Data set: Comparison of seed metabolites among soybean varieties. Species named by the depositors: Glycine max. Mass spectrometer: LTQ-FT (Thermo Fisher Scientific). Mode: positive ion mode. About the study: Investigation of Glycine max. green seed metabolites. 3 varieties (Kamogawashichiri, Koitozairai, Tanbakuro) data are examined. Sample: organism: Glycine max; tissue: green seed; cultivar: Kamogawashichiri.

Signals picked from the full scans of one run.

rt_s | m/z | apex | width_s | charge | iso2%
2541 | 724.458 | 1.1e3 | 20 | - | -
2544 | 1120.697 | 1.2e3 | 22 | - | -
2544 | 117.589 | 8.7e2 | 91 | - | -
2546 | 699.496 | 2.5e3 | 121 | - | -
2546 | 378.016 | 2.1e3 | 47 | - | -
2546 | 833.567 | 8.9e2 | 43 | - | -
2549 | 249.206 | 1.0e3 | 15 | - | -
2549 | 810.962 | 1.0e3 | 64 | - | -
2551 | 702.507 | 2.2e3 | 81 | - | -
2551 | 1119.776 | 1.7e3 | 29 | - | -
2551 | 810.350 | 9.4e2 | 89 | - | -
2551 | 683.434 | 8.3e2 | 29 | - | -
2551 | 1103.624 | 8.1e2 | 40 | - | -
2554 | 727.510 | 2.5e3 | 36 | - | -
2554 | 834.539 | 1.4e3 | 29 | - | -
2554 | 810.393 | 1.3e3 | 43 | - | -
2554 | 1123.777 | 1.3e3 | 18 | - | -
2554 | 540.618 | 1.2e3 | 25 | - | -
2554 | 377.044 | 9.0e2 | 17 | - | -
2556 | 1123.707 | 2.9e3 | 97 | 1 | -
2556 | 609.267 | 1.5e3 | 36 | - | -
2556 | 382.029 | 1.3e3 | 129 | - | -
2556 | 1119.632 | 1.2e3 | 23 | - | -
2556 | 1123.735 | 1.2e3 | 62 | 1 | -
2556 | 713.512 | 1.0e3 | 34 | - | -
2556 | 188.018 | 9.6e2 | 36 | - | -
2559 | 573.488 | 1.4e3 | 110 | - | -
2559 | 684.467 | 1.2e3 | 62 | - | -
2559 | 1140.574 | 1.0e3 | 18 | - | -
2562 | 626.282 | 1.1e3 | 18 | - | -
2564 | 295.227 | 2.4e3 | 11 | - | -
2564 | 1118.637 | 2.2e3 | 67 | 1 | -
2564 | 583.429 | 1.4e3 | 57 | - | -
2564 | 304.641 | 1.2e3 | 79 | - | -
2564 | 742.539 | 1.0e3 | 26 | - | -
2564 | 726.472 | 8.1e2 | 19 | - | -
2567 | 583.415 | 7.6e3 | 52 | - | -
2567 | 707.487 | 1.2e3 | 324 | - | -
2567 | 810.895 | 8.7e2 | 35 | - | -
2570 | 584.418 | 5.1e3 | 37 | - | -
2570 | 573.304 | 3.3e3 | 27 | 1 | -
2570 | 377.041 | 1.8e3 | 16 | - | -
2570 | 583.392 | 1.0e3 | 62 | - | -
2573 | 555.293 | 2.6e3 | 22 | - | -
2573 | 1132.654 | 9.2e2 | 73 | - | -
2573 | 266.233 | 8.8e2 | 27 | - | -
2573 | 724.511 | 8.4e2 | 29 | - | -
2575 | 551.358 | 8.6e2 | 27 | - | -
2578 | 1101.791 | 1.6e3 | 13 | - | -
2578 | 707.444 | 1.1e3 | 98 | 1 | -
2581 | 709.415 | 8.0e2 | 16 | - | -
2583 | 709.447 | 1.3e3 | 233 | - | -
2586 | 737.495 | 4.6e3 | 79 | - | -
2586 | 1102.538 | 1.4e3 | 151 | - | -
2588 | 780.568 | 1.9e3 | 57 | - | -
2588 | 736.473 | 1.2e3 | 57 | - | -
2591 | 736.530 | 1.8e3 | 72 | - | -
2591 | 1118.857 | 1.4e3 | 111 | 1 | -
2593 | 954.637 | 3.2e3 | 72 | - | -
2593 | 1101.533 | 1.9e3 | 74 | - | -
2593 | 724.460 | 1.3e3 | 62 | - | -
2593 | 1135.750 | 1.2e3 | 22 | - | -
2593 | 1102.643 | 1.1e3 | 35 | - | -
2593 | 610.260 | 1.1e3 | 242 | - | -
2596 | 595.472 | 2.2e3 | 70 | - | -
2596 | 381.036 | 2.2e3 | 177 | - | -
2596 | 380.038 | 1.7e3 | 219 | - | -
2596 | 609.268 | 1.6e3 | 49 | - | -
2596 | 1494.645 | 1.5e3 | 110 | - | -
2596 | 1124.763 | 9.5e2 | 20 | - | -
2598 | 787.606 | 1.7e3 | 20 | - | -
2598 | 655.513 | 1.5e3 | 57 | - | -
2598 | 614.449 | 1.5e3 | 37 | - | -
2598 | 775.477 | 1.3e3 | 64 | - | -
2598 | 1119.556 | 9.9e2 | 63 | - | -
2598 | 955.676 | 9.4e2 | 12 | - | -
2601 | 338.342 | 3.4e3 | 15 | - | -
2601 | 235.177 | 2.7e3 | 83 | - | -
2601 | 1118.642 | 2.5e3 | 75 | 1 | -
2601 | 378.016 | 2.5e3 | 64 | - | -
2601 | 376.019 | 2.1e3 | 62 | - | -
2601 | 1119.815 | 1.9e3 | 64 | - | -
2601 | 937.531 | 1.6e3 | 47 | - | -
2601 | 309.998 | 1.4e3 | 12 | - | -
2601 | 1118.599 | 1.2e3 | 287 | - | -
2601 | 188.017 | 1.2e3 | 135 | - | -
2601 | 757.556 | 1.1e3 | 27 | - | -
2601 | 1132.667 | 1.1e3 | 40 | - | -
2601 | 378.051 | 1.1e3 | 109 | - | -
2603 | 1120.729 | 5.6e3 | 343 | - | -
2603 | 615.490 | 3.7e3 | 52 | - | -
2603 | 377.041 | 2.8e3 | 30 | - | -
2603 | 306.742 | 2.0e3 | 37 | - | -
2603 | 954.580 | 1.9e3 | 70 | 1 | -
2603 | 1101.578 | 1.8e3 | 54 | 1 | 47
2603 | 614.435 | 1.6e3 | 64 | - | -
2603 | 1133.709 | 1.5e3 | 68 | - | -
2606 | 954.557 | 3.1e3 | 57 | 1 | -
2606 | 338.344 | 2.8e3 | 15 | - | -
2606 | 954.494 | 2.4e3 | 62 | 1 | -
2606 | 954.526 | 2.2e3 | 54 | - | -
2606 | 235.185 | 1.7e3 | 20 | - | -
2606 | 387.764 | 1.6e3 | 20 | - | -
2606 | 559.353 | 1.3e3 | 99 | - | -
2606 | 937.503 | 1.0e3 | 24 | - | -
2606 | 1124.604 | 9.1e2 | 12 | - | -
2606 | 380.027 | 8.2e2 | 52 | - | -
2608 | 1118.814 | 2.9e3 | 444 | - | -
2608 | 775.496 | 2.8e3 | 67 | 1 | -
2608 | 775.579 | 2.4e3 | 59 | - | -
2608 | 306.735 | 2.4e3 | 52 | - | -
2608 | 1119.779 | 1.8e3 | 101 | - | -
2608 | 937.626 | 1.4e3 | 57 | - | -
2608 | 775.599 | 1.3e3 | 44 | - | -
2608 | 955.658 | 1.0e3 | 32 | - | -
2608 | 595.479 | 9.3e2 | 17 | - | -
2611 | 613.458 | 5.9e3 | 60 | - | -
2611 | 775.560 | 2.7e3 | 52 | 1 | -
2611 | 1146.756 | 1.9e3 | 78 | 1 | -
2611 | 954.674 | 1.6e3 | 57 | - | -
2611 | 559.343 | 1.2e3 | 125 | - | -
2611 | 1133.661 | 1.1e3 | 34 | - | -
2611 | 1132.571 | 1.1e3 | 27 | - | -
2611 | 736.456 | 1.0e3 | 88 | - | -
2611 | 189.015 | 9.7e2 | 37 | - | -
2611 | 709.516 | 8.6e2 | 60 | - | -
2613 | 777.543 | 2.9e3 | 62 | - | -
2613 | 1121.732 | 2.2e3 | 48 | - | -
2613 | 306.739 | 1.6e3 | 57 | - | -
2613 | 959.572 | 1.6e3 | 20 | - | -
2613 | 1119.651 | 1.4e3 | 37 | - | -
2615 | 956.622 | 3.7e3 | 65 | - | -
2615 | 674.440 | 3.7e3 | 39 | 1 | -
2615 | 613.446 | 2.3e3 | 47 | - | -
2615 | 775.518 | 2.3e3 | 44 | - | -
2615 | 848.565 | 1.6e3 | 57 | - | -
2615 | 709.392 | 1.5e3 | 57 | - | -
2615 | 1119.602 | 1.2e3 | 68 | - | -
2615 | 955.582 | 1.2e3 | 17 | - | -
2615 | 339.344 | 1.2e3 | 15 | - | -
2615 | 937.653 | 1.1e3 | 75 | - | -
2615 | 938.536 | 9.5e2 | 52 | - | -
2615 | 609.243 | 9.1e2 | 45 | - | -
2618 | 654.509 | 3.6e3 | 49 | - | -
2618 | 609.294 | 2.7e3 | 391 | - | -
2618 | 613.432 | 2.4e3 | 57 | - | -
2618 | 614.462 | 2.3e3 | 54 | - | -
2618 | 376.019 | 2.2e3 | 12 | - | -
2618 | 775.454 | 1.2e3 | 65 | - | -
2618 | 1140.743 | 9.7e2 | 65 | - | -
2618 | 379.031 | 9.1e2 | 42 | - | -
2618 | 188.017 | 9.0e2 | 42 | - | -
2620 | 378.039 | 3.1e3 | 17 | - | -
2620 | 781.557 | 2.9e3 | 155 | - | -
2620 | 1101.614 | 2.2e3 | 117 | - | -
2620 | 387.758 | 1.3e3 | 42 | - | -
2620 | 736.514 | 1.2e3 | 45 | - | -
2620 | 937.443 | 1.0e3 | 12 | - | -
2620 | 613.421 | 9.6e2 | 42 | - | -
2623 | 1118.691 | 5.2e3 | 609 | - | -
2623 | 757.525 | 3.3e3 | 42 | - | -
2623 | 378.029 | 2.2e3 | 133 | - | -
2623 | 1123.621 | 1.0e3 | 30 | - | -
2625 | 786.601 | 3.5e3 | 304 | - | -
2625 | 775.519 | 1.6e3 | 15 | 1 | -
2625 | 684.468 | 1.5e3 | 48 | - | -
2625 | 1118.551 | 1.4e3 | 27 | - | -
2625 | 1120.781 | 9.4e2 | 25 | - | -
2628 | 1118.775 | 2.8e3 | 81 | - | -
2628 | 1118.629 | 1.7e3 | 28 | - | -
2628 | 955.530 | 1.6e3 | 52 | - | -
2628 | 776.500 | 1.4e3 | 22 | - | -
2628 | 304.641 | 1.1e3 | 64 | - | -
2630 | 780.554 | 5.7e3 | 169 | - | -
2630 | 1134.748 | 3.6e3 | 147 | 1 | -
2630 | 780.513 | 1.3e3 | 107 | - | -
2630 | 724.531 | 9.7e2 | 41 | - | -
2630 | 376.054 | 8.3e2 | 15 | - | -
2633 | 954.657 | 1.6e3 | 52 | - | -
2633 | 707.498 | 1.6e3 | 20 | - | -
2633 | 708.435 | 1.3e3 | 45 | - | -
2633 | 776.582 | 1.2e3 | 70 | - | -
2633 | 708.452 | 8.7e2 | 30 | - | -
2638 | 1124.712 | 1.6e3 | 20 | - | -
2638 | 1124.630 | 1.0e3 | 15 | - | -
2640 | 378.041 | 2.4e3 | 22 | - | -
2640 | 1119.851 | 9.5e2 | 18 | - | -
2640 | 266.232 | 9.2e2 | 12 | - | -
2640 | 954.689 | 9.0e2 | 20 | - | -
2640 | 189.015 | 8.7e2 | 25 | - | -
2640 | 1120.787 | 8.5e2 | 47 | - | -
2643 | 236.184 | 2.7e3 | 72 | - | -
2643 | 609.268 | 1.7e3 | 115 | - | -
2643 | 380.023 | 1.3e3 | 117 | - | -
2643 | 1124.559 | 1.0e3 | 41 | - | -
2643 | 626.279 | 1.0e3 | 61 | - | -
2648 | 700.490 | 1.3e3 | 13 | - | -
2648 | 380.027 | 8.3e2 | 85 | - | -
2650 | 609.243 | 9.3e2 | 52 | - | -
2650 | 589.351 | 9.3e2 | 10 | - | -
